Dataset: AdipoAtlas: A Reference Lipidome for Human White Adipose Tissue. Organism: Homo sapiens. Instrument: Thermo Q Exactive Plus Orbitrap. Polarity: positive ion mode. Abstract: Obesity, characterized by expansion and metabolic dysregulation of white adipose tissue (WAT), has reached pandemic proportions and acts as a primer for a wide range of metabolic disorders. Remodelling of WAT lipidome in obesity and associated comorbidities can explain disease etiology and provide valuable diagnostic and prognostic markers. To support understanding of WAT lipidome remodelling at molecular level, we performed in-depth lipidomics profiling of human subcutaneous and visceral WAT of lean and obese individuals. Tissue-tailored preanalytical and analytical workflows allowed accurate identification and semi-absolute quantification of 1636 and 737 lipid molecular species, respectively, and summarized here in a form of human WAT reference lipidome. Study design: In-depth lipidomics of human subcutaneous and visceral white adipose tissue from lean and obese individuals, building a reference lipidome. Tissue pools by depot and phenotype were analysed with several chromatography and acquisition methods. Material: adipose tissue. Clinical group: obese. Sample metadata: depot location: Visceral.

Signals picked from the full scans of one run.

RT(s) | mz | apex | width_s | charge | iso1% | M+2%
2 | 170.027 | 1.0e6 | 2 | - | - | -
2 | 165.077 | 1.3e6 | 2 | - | - | -
2 | 179.093 | 1.1e6 | 2 | - | - | -
2 | 153.077 | 4.8e5 | 3 | - | - | -
2 | 164.118 | 4.8e5 | 3 | - | - | -
3 | 153.113 | 2.0e6 | 6 | - | - | -
3 | 185.959 | 1.6e6 | 2 | - | - | -
3 | 153.139 | 1.4e6 | 2 | - | - | -
3 | 298.347 | 1.1e6 | 2 | - | - | -
3 | 169.145 | 1.1e6 | 2 | - | - | -
3 | 167.129 | 1.0e6 | 6 | - | - | -
3 | 192.124 | 9.3e5 | 10 | - | - | -
3 | 326.378 | 9.1e5 | 2 | - | - | -
3 | 187.957 | 8.4e5 | 2 | - | - | -
3 | 162.009 | 8.2e5 | 2 | - | - | -
3 | 170.165 | 7.5e5 | 2 | - | - | -
3 | 167.000 | 6.7e5 | 3 | - | - | -
3 | 155.129 | 6.5e5 | 5 | - | - | -
3 | 188.024 | 6.1e5 | 2 | - | - | -
3 | 168.150 | 5.6e5 | 2 | - | - | -
3 | 250.941 | 4.8e5 | 2 | - | - | -
3 | 151.012 | 8.7e5 | 3 | - | - | -
3 | 203.032 | 6.9e5 | 3 | - | - | -
3 | 157.170 | 6.7e5 | 2 | - | - | -
3 | 203.945 | 5.7e5 | 2 | - | - | -
3 | 183.149 | 4.7e5 | 3 | - | - | -
3 | 249.003 | 4.6e5 | 2 | - | - | -
4 | 184.181 | 5.5e5 | 3 | - | - | -
4 | 155.118 | 5.2e5 | 3 | - | - | -
4 | 324.845 | 1.6e6 | 5 | 1 | 7 | 38
4 | 152.948 | 1.0e6 | 4 | - | - | -
4 | 215.089 | 5.1e5 | 13 | - | - | -
4 | 154.947 | 5.0e5 | 4 | - | - | -
5 | 322.847 | 1.0e6 | 5 | 1 | 7 | -
5 | 413.778 | 6.1e5 | 4 | - | - | -
6 | 231.116 | 3.0e6 | 13 | 1 | 14 | 4
6 | 162.969 | 2.2e6 | 17 | - | - | -
6 | 217.049 | 1.2e6 | 25 | - | - | -
6 | 164.967 | 1.0e6 | 6 | 1 | 8 | -
7 | 162.112 | 6.7e5 | 8 | 1 | 9 | -
